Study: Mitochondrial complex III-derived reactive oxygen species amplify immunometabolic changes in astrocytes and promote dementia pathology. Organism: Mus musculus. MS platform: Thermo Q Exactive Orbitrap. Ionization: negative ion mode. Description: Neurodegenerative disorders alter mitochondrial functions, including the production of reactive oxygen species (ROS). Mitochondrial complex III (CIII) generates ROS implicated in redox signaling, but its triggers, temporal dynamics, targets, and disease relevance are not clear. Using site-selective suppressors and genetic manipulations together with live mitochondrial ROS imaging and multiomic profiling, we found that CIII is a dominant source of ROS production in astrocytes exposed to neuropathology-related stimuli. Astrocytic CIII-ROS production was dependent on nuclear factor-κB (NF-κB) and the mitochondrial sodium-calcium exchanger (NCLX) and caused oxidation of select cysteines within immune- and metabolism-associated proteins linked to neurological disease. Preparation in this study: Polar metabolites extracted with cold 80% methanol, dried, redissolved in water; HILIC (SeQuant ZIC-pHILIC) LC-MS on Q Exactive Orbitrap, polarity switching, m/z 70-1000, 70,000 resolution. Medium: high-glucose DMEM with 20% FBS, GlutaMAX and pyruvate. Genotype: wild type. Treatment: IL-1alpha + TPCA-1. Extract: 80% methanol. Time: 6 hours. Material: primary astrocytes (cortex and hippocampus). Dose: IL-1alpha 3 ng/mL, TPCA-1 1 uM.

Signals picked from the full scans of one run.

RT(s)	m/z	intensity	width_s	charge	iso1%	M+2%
681	121.041	3.4e4	12	-	-	-
681	366.042	3.3e4	17	-	-	-
683	382.550	2.4e5	15	2	26	-
683	576.160	1.2e5	12	-	-	-
683	327.076	9.6e4	13	-	-	-
683	377.001	7.5e4	9	-	-	-
683	128.030	5.7e4	14	-	-	-
683	295.093	4.9e4	11	-	-	-
683	141.067	4.1e4	32	-	-	-
683	263.088	4.1e4	11	-	-	-
684	475.097	2.0e5	13	1	34	-
684	211.001	1.9e5	14	-	-	-
684	326.097	1.1e5	18	-	-	-
684	128.040	8.0e4	19	-	-	-
684	766.106	6.4e4	13	-	-	-
684	430.159	6.2e4	9	-	-	-
684	330.053	5.4e4	20	-	-	-
684	495.193	4.8e4	6	-	-	-
684	598.141	3.8e4	5	-	-	-
684	498.081	3.7e4	9	-	-	-
684	413.080	3.7e4	7	-	-	-
684	184.970	3.0e4	9	-	-	-
685	593.143	3.4e5	13	1	23	-
685	329.111	2.7e5	14	1	8	-
685	475.113	1.5e5	12	-	-	-
685	497.095	1.4e5	13	-	-	-
685	426.035	1.2e5	20	-	-	-
685	156.001	8.9e4	80	-	-	-
685	343.091	8.2e4	13	-	-	-
685	305.099	6.4e4	11	-	-	-
685	476.164	5.0e4	6	-	-	-
685	173.056	4.4e4	15	-	-	-
686	293.099	2.7e5	11	-	-	-
686	146.034	2.4e5	9	-	-	-
686	164.071	1.7e5	80	-	-	-
686	416.128	1.3e5	9	-	-	-
686	202.072	1.2e5	17	-	-	-
686	128.030	1.0e5	17	-	-	-
686	96.009	8.7e4	102	-	-	-
686	203.992	7.1e4	11	-	-	-
686	248.090	7.1e4	7	-	-	-
686	397.988	5.7e4	11	-	-	-
686	591.181	4.6e4	7	-	-	-
686	138.056	4.6e4	19	-	-	-
686	231.023	4.4e4	8	-	-	-
687	269.075	1.6e5	14	-	-	-
687	110.025	1.1e5	90	-	-	-
687	250.019	1.1e5	12	-	-	-
687	431.091	1.1e5	17	-	-	-
687	155.046	1.0e5	101	-	-	-
687	497.079	9.3e4	12	-	-	-
687	438.110	8.0e4	8	-	-	-
687	416.115	7.2e4	9	-	-	-
687	156.005	4.6e4	15	-	-	-
687	230.034	4.6e4	9	-	-	-
688	244.022	3.9e5	13	-	-	-
688	183.970	3.7e5	13	-	-	-
688	320.011	2.2e5	15	-	-	-
688	337.050	2.2e5	11	-	-	-
688	228.049	2.0e5	13	-	-	-
688	193.035	1.8e5	20	-	-	-
688	201.981	1.6e5	15	-	-	-
688	488.162	1.3e5	14	1	34	-
688	125.044	8.2e4	89	-	-	-
688	206.012	7.6e4	12	-	-	-
688	331.072	7.0e4	20	-	-	-
688	203.067	7.0e4	15	-	-	-
688	227.960	6.4e4	13	-	-	-
688	322.071	6.3e4	19	-	-	-
688	345.070	6.2e4	14	-	-	-
688	353.036	5.9e4	11	-	-	-
688	129.032	5.4e4	15	-	-	-
690	168.027	3.7e5	15	-	-	-
690	280.103	2.5e5	13	-	-	-
690	228.036	2.2e5	17	-	-	-
690	455.095	1.7e5	8	-	-	-
690	94.981	1.1e5	75	-	-	-
690	441.099	1.0e5	8	-	-	-
690	427.156	1.0e5	8	-	-	-
690	317.056	8.5e4	11	-	-	-
690	327.997	8.4e4	11	-	-	-
690	359.044	8.2e4	13	-	-	-
690	615.124	6.8e4	9	-	-	-
690	100.040	6.6e4	25	-	-	-
690	131.071	5.4e4	49	-	-	-
690	186.041	5.4e4	12	-	-	-
690	243.029	5.3e4	7	-	-	-
690	268.049	5.2e4	10	-	-	-
690	246.971	4.6e4	11	-	-	-
690	435.026	3.9e4	16	-	-	-
690	140.010	3.3e4	12	-	-	-
691	229.083	3.1e5	14	-	-	-
691	152.002	1.8e5	12	-	-	-
691	331.055	1.7e5	13	-	-	-
691	252.000	1.2e5	17	-	-	-
691	126.031	1.1e5	10	-	-	-
691	363.097	9.8e4	11	-	-	-
691	364.036	9.3e4	26	-	-	-
691	117.056	8.5e4	101	-	-	-
691	455.081	5.7e4	8	-	-	-
